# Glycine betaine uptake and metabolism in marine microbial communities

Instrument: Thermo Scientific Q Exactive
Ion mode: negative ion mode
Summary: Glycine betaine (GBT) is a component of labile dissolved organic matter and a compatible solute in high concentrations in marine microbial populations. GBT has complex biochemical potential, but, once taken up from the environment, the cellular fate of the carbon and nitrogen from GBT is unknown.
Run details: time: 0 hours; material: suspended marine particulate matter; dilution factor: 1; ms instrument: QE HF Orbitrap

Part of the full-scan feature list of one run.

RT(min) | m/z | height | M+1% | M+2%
12.54 | 110.035 | 2.7e5 | - | -
12.54 | 161.046 | 2.5e5 | - | -
12.54 | 121.040 | 2.0e5 | - | -
12.54 | 108.019 | 1.9e5 | - | -
12.54 | 138.066 | 1.8e5 | - | -
12.54 | 111.055 | 1.8e5 | - | -
12.54 | 146.035 | 1.6e5 | - | -
12.54 | 96.056 | 1.5e5 | - | -
12.54 | 216.089 | 1.4e5 | - | -
12.54 | 185.082 | 1.2e5 | - | -
12.55 | 97.040 | 2.0e5 | - | -
12.55 | 173.082 | 1.4e5 | - | -
12.55 | 157.011 | 1.2e5 | - | -
12.57 | 61.003 | 3.8e5 | - | -
12.57 | 132.983 | 2.4e5 | - | -
12.57 | 101.023 | 1.6e5 | - | -
12.58 | 61.005 | 3.7e5 | - | -
12.62 | 121.028 | 7.8e5 | - | -
12.62 | 80.916 | 1.5e5 | - | -
12.65 | 60.870 | 6.7e5 | - | -
12.65 | 215.074 | 1.6e5 | - | -
12.68 | 105.935 | 1.4e5 | - | -
12.68 | 61.991 | 1.4e5 | - | -
12.70 | 96.008 | 1.2e5 | - | -
12.71 | 103.002 | 6.4e5 | - | -
12.71 | 63.999 | 1.6e5 | - | -
12.71 | 115.002 | 1.5e5 | - | -
12.73 | 85.028 | 1.3e5 | - | -
12.74 | 416.145 | 2.5e5 | - | -
12.77 | 352.146 | 4.6e5 | - | -
12.77 | 375.131 | 1.9e5 | - | -
12.77 | 375.119 | 1.8e5 | - | -
12.79 | 222.914 | 1.8e5 | - | -
12.79 | 415.111 | 1.1e5 | - | -
12.79 | 88.039 | 9.1e4 | - | -
12.82 | 60.869 | 7.7e5 | - | -
12.82 | 95.979 | 1.2e5 | - | -
12.82 | 101.023 | 1.1e5 | - | -
12.86 | 61.998 | 2.4e5 | - | -
12.86 | 92.049 | 1.9e5 | - | -
12.86 | 63.999 | 1.9e5 | - | -
12.87 | 80.916 | 1.2e5 | - | -
12.89 | 130.040 | 6.0e5 | - | -
12.89 | 131.035 | 5.3e5 | - | -
12.89 | 120.056 | 5.2e5 | - | -
12.89 | 163.062 | 4.7e5 | - | -
12.89 | 118.040 | 4.3e5 | - | -
12.89 | 121.051 | 3.9e5 | - | -
12.89 | 133.051 | 3.9e5 | - | -
12.89 | 147.067 | 2.7e5 | - | -
12.89 | 198.078 | 2.3e5 | - | -
12.89 | 146.035 | 1.9e5 | - | -
12.89 | 160.051 | 1.9e5 | - | -
12.89 | 129.091 | 1.1e5 | - | -
12.90 | 171.067 | 6.0e5 | - | -
12.90 | 136.051 | 5.6e5 | - | -
12.90 | 157.051 | 5.5e5 | - | -
12.90 | 150.066 | 4.8e5 | - | -
12.90 | 146.071 | 2.3e5 | - | -
12.90 | 161.046 | 2.2e5 | - | -
12.90 | 108.019 | 2.2e5 | - | -
12.95 | 188.954 | 1.5e5 | - | -
12.96 | 66.008 | 3.0e5 | - | -
12.96 | 89.023 | 1.5e5 | - | -
12.98 | 72.008 | 2.0e5 | - | -
13.00 | 93.008 | 1.6e5 | - | -
13.00 | 144.056 | 1.6e5 | - | -
13.00 | 85.028 | 1.1e5 | - | -
13.01 | 60.957 | 3.5e5 | - | -
13.01 | 172.976 | 2.0e5 | - | -
13.01 | 88.003 | 1.6e5 | - | -
13.01 | 214.933 | 1.3e5 | - | -
13.03 | 222.915 | 2.4e5 | - | -
13.04 | 149.046 | 1.3e5 | - | -
13.06 | 227.893 | 2.1e5 | - | -
13.06 | 115.039 | 1.3e5 | - | -
13.06 | 101.023 | 1.2e5 | - | -
13.07 | 61.037 | 2.1e5 | - | -
13.07 | 112.998 | 1.8e5 | - | -
13.09 | 173.082 | 1.7e5 | - | -
13.10 | 76.990 | 2.4e5 | - | -
13.10 | 238.948 | 2.1e5 | - | -
13.12 | 180.957 | 4.5e5 | - | -
13.12 | 210.059 | 1.9e5 | - | -
13.12 | 162.959 | 1.1e5 | - | -
13.15 | 256.911 | 1.7e5 | - | -
13.15 | 102.055 | 1.1e5 | - | -
13.17 | 148.961 | 2.4e5 | - | -
13.17 | 60.974 | 2.3e5 | - | -
13.17 | 123.901 | 2.2e5 | - | -
13.17 | 61.010 | 1.5e5 | - | -
13.18 | 66.009 | 4.2e5 | - | -
13.20 | 246.930 | 3.1e5 | - | -
13.20 | 227.897 | 1.6e5 | - | -
13.21 | 61.017 | 3.3e5 | - | -
13.23 | 111.055 | 3.6e5 | - | -
13.23 | 138.066 | 2.4e5 | - | -
13.23 | 90.009 | 1.8e5 | - | -
13.26 | 135.944 | 1.6e5 | - | -
13.26 | 105.935 | 1.5e5 | - | -
